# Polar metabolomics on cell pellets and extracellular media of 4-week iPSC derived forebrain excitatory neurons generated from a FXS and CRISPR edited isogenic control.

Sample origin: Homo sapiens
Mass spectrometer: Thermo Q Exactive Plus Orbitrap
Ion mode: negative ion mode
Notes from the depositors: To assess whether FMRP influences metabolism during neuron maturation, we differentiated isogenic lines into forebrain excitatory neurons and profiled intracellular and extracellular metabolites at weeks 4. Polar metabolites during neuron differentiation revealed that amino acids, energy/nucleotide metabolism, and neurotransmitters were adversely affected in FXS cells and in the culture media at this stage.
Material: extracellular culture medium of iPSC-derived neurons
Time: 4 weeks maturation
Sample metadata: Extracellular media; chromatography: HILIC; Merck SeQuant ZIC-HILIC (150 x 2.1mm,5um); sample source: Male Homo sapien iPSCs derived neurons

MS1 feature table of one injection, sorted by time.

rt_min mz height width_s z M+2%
7.39 152.883 2.2e5 20 - -
7.39 362.027 2.1e5 13 - -
7.39 134.883 1.7e5 10 - -
7.39 252.942 1.5e5 10 - -
7.39 268.902 1.5e5 11 - -
7.42 363.023 7.9e5 13 1 7
7.42 179.055 5.7e5 20 - -
7.42 206.071 4.8e5 11 - -
7.42 162.842 4.2e5 13 - -
7.42 158.081 4.1e5 32 - -
7.42 246.057 3.7e5 17 1 51
7.42 164.839 3.5e5 14 - -
7.42 144.869 2.8e5 13 - -
7.42 146.866 2.7e5 13 - -
7.42 233.924 2.2e5 11 - -
7.42 310.902 2.1e5 10 1 18
7.42 287.050 2.0e5 11 - -
7.42 287.912 1.8e5 13 1 52
7.42 292.892 1.6e5 9 - -
7.42 166.834 1.6e5 13 - -
7.42 78.958 1.5e5 10 - -
7.42 168.102 1.4e5 11 - -
7.42 270.798 1.4e5 13 - -
7.42 346.891 1.4e5 9 - -
7.42 249.024 1.4e5 12 - -
7.42 441.001 1.3e5 11 - -
7.42 148.863 1.2e5 9 - -
7.42 307.984 1.6e5 12 - -
7.42 243.045 1.4e5 9 - -
7.44 109.039 9.5e5 7 - -
7.44 112.039 5.8e5 39 - -
7.44 154.061 4.4e5 11 - -
7.44 85.028 2.9e5 36 - -
7.44 129.892 2.6e5 11 - -
7.44 267.035 2.3e5 12 - -
7.44 128.932 2.2e5 102 - -
7.44 144.066 2.1e5 43 - -
7.44 234.921 1.7e5 10 - -
7.44 223.028 1.3e5 11 - -
7.46 377.086 3.0e5 15 1 -
